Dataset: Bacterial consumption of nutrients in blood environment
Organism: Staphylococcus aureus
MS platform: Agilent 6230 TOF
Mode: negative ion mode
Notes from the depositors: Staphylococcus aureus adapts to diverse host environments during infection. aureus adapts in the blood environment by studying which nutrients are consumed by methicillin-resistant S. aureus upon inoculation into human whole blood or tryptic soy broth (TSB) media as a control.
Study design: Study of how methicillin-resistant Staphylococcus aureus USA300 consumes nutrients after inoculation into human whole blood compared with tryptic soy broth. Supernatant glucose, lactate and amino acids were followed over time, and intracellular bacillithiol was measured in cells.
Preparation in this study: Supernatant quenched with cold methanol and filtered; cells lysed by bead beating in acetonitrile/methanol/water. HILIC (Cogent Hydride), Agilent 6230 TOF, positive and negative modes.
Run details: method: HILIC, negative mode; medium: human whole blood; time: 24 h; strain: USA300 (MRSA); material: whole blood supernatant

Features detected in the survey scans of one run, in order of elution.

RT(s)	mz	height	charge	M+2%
348	120.037	8.4e3	-	-
348	182.985	6.5e3	-	-
351	197.961	1.2e4	-	-
354	847.847	8.3e3	-	-
356	198.013	7.1e3	-	-
357	554.903	7.7e3	-	-
357	623.417	6.7e3	-	-
360	821.839	9.1e3	-	-
360	1051.809	7.6e3	-	-
360	779.860	7.0e3	-	-
361	855.833	9.5e3	-	-
361	915.834	7.2e3	-	-
362	895.841	6.0e3	-	-
363	713.472	3.1e4	1	46
363	745.867	6.7e3	-	-
364	740.491	9.6e3	1	-
365	787.845	9.9e3	-	-
365	753.851	9.8e3	-	-
365	827.355	9.7e3	-	-
365	719.857	9.1e3	-	-
367	793.862	1.5e4	-	-
367	510.880	1.2e4	-	-
368	317.950	9.3e3	1	-
368	1187.784	7.7e3	-	-
368	813.853	6.9e3	-	-
368	1153.791	6.7e3	1	-
371	578.868	1.5e4	-	-
371	957.814	9.6e3	-	-
372	646.855	1.3e4	-	-
372	685.864	9.6e3	-	-
372	949.828	7.4e3	-	-
372	250.964	6.3e3	-	-
372	386.939	6.2e3	-	-
373	218.940	8.6e3	-	-
373	881.841	7.9e3	-	-
373	111.856	7.5e3	-	-
373	711.873	6.9e3	-	-
374	1025.802	1.0e4	1	-
374	991.808	9.9e3	-	-
374	1038.001	8.2e3	-	-
375	923.820	9.8e3	-	-
375	1127.782	9.5e3	1	-
375	1031.317	9.4e3	-	-
375	1017.815	7.8e3	-	-
375	677.879	6.7e3	-	-
376	889.826	9.5e3	-	-
376	1119.780	8.6e3	-	-
378	746.485	2.2e4	-	-
378	1065.918	1.4e4	1	-
378	651.870	8.9e3	-	-
378	306.918	7.7e3	-	-
378	658.889	7.0e3	-	-
379	1195.771	8.1e3	1	-
379	1120.766	6.3e3	-	-
380	983.821	7.9e3	-	-
381	813.469	2.7e4	1	21
381	1059.794	8.9e3	-	-
381	617.876	6.9e3	-	-
382	522.914	7.1e3	-	-
382	941.633	6.1e3	-	-
383	630.882	1.7e4	1	-
383	1093.789	9.1e3	-	-
385	1106.791	1.2e4	1	-
385	1174.780	1.1e4	-	-
386	733.363	6.2e3	-	-
386	562.897	6.1e3	-	-
386	238.930	6.0e3	-	-
387	834.844	1.5e4	-	-
387	868.831	1.2e4	1	-
387	1021.623	1.1e4	-	-
387	1072.793	1.0e4	-	-
387	1101.776	6.4e3	-	-
387	965.803	5.9e3	-	-
388	902.831	1.5e4	1	-
388	970.817	1.4e4	1	-
388	1140.782	9.2e3	-	-
389	698.869	2.0e4	1	-
389	1004.806	1.3e4	1	-
389	761.841	6.1e3	-	-
390	766.856	1.9e4	-	-
390	1182.762	7.6e3	-	-
391	664.869	1.4e4	-	-
392	876.820	2.3e4	1	13
392	732.855	1.4e4	1	-
392	1038.802	1.3e4	-	-
392	800.844	1.3e4	1	-
392	936.818	1.2e4	-	-
392	1148.771	1.2e4	1	26
392	940.633	1.1e4	-	-
392	170.944	6.7e3	-	-
392	1067.783	6.0e3	-	-
393	944.807	1.8e4	1	19
393	1046.787	9.0e3	-	-
393	741.850	8.5e3	-	-
393	596.879	8.3e3	-	-
393	863.823	7.2e3	-	-
393	939.788	6.1e3	-	-
394	1080.782	1.3e4	1	-
394	910.812	8.5e3	-	-
394	1038.000	7.4e3	-	-
395	1012.794	1.7e4	-	-
395	774.835	1.2e4	1	-
395	1114.773	8.0e3	-	-
396	850.817	1.3e4	1	-
396	986.790	1.1e4	1	-
396	1054.776	8.8e3	1	-
396	809.839	7.4e3	1	-
397	842.820	1.0e4	1	-
397	978.797	8.4e3	-	-
398	1190.754	8.1e3	-	-
399	808.832	3.4e4	-	-
399	1020.776	7.0e3	-	-
399	606.871	6.9e3	-	-
399	1156.751	6.6e3	-	-
400	1122.764	9.3e3	1	39
400	884.801	8.5e3	1	-
400	1088.766	7.5e3	-	-
401	1096.756	1.0e4	1	-
401	1164.741	9.2e3	1	-
401	182.986	6.2e3	-	-
402	782.829	1.5e4	1	-
402	816.815	1.1e4	-	-
402	918.804	1.1e4	1	-
403	594.844	8.4e3	-	-
403	1062.755	6.5e3	-	-
404	714.843	1.6e4	1	-
404	706.849	1.0e4	-	-
404	994.764	7.6e3	1	-
404	1130.743	6.9e3	1	-
405	960.780	1.5e4	1	-
405	638.862	9.6e3	-	-
405	1104.742	8.1e3	1	-
406	1028.767	1.3e4	-	-
406	952.789	8.1e3	-	-
406	1070.748	7.3e3	-	-
406	622.863	7.1e3	-	-
407	664.858	7.4e3	-	-
408	680.839	9.3e3	-	-
408	1002.763	7.7e3	-	-
408	1023.762	6.4e3	-	-
409	756.819	3.0e4	-	-
409	892.794	1.9e4	-	-
409	968.762	7.3e3	1	-
409	1138.736	6.6e3	1	-
409	1172.726	6.2e3	-	-
410	748.827	9.0e3	1	-
410	858.796	8.9e3	1	-
410	926.782	7.9e3	1	-
410	470.896	6.1e3	-	-
411	1021.655	9.6e3	-	-
411	1180.721	9.1e3	-	-
412	824.806	2.6e4	1	25
412	934.776	9.0e3	1	-
413	790.803	9.6e3	-	-
413	706.838	8.5e3	-	-
413	900.776	7.8e3	-	-
413	469.902	6.2e3	-	-
413	1146.712	6.0e3	-	-
413	526.857	6.0e3	-	-
414	866.790	1.0e4	-	-
414	1021.619	9.7e3	-	-
414	757.823	8.5e3	-	-
415	798.802	1.1e4	-	-
416	1044.742	1.0e4	-	-
416	689.835	8.4e3	-	-
416	1120.715	7.7e3	1	-
416	622.846	7.6e3	-	-
417	976.754	1.3e4	-	-
418	722.820	9.0e3	-	-
419	840.780	2.1e4	-	-
419	690.834	8.9e3	-	-
419	706.827	7.6e3	-	-
419	1078.726	6.8e3	-	-
420	1112.728	8.7e3	-	-
420	764.799	7.5e3	-	-
420	1010.734	6.7e3	-	-
420	1018.738	6.6e3	1	-
420	909.771	6.4e3	-	-
421	942.745	6.5e3	-	-
421	950.749	6.5e3	-	-
422	832.787	8.2e3	-	-
422	842.786	6.9e3	-	-
422	568.360	6.6e3	-	-
422	1052.726	6.2e3	-	-
423	662.829	1.0e4	-	-
423	1086.726	6.0e3	-	-
424	940.683	7.0e3	-	-
426	908.767	1.7e4	-	-
426	730.816	1.1e4	-	-
426	1060.715	9.1e3	1	54
426	841.784	6.6e3	-	-
427	402.910	6.8e3	-	-
428	1038.002	7.8e3	-	-
428	1196.693	6.5e3	-	-
428	334.921	6.3e3	-	-
429	774.802	7.9e3	-	-
429	621.850	6.6e3	-	-
430	654.832	6.7e3	1	-
430	212.959	6.2e3	-	-
431	339.230	1.7e4	1	-
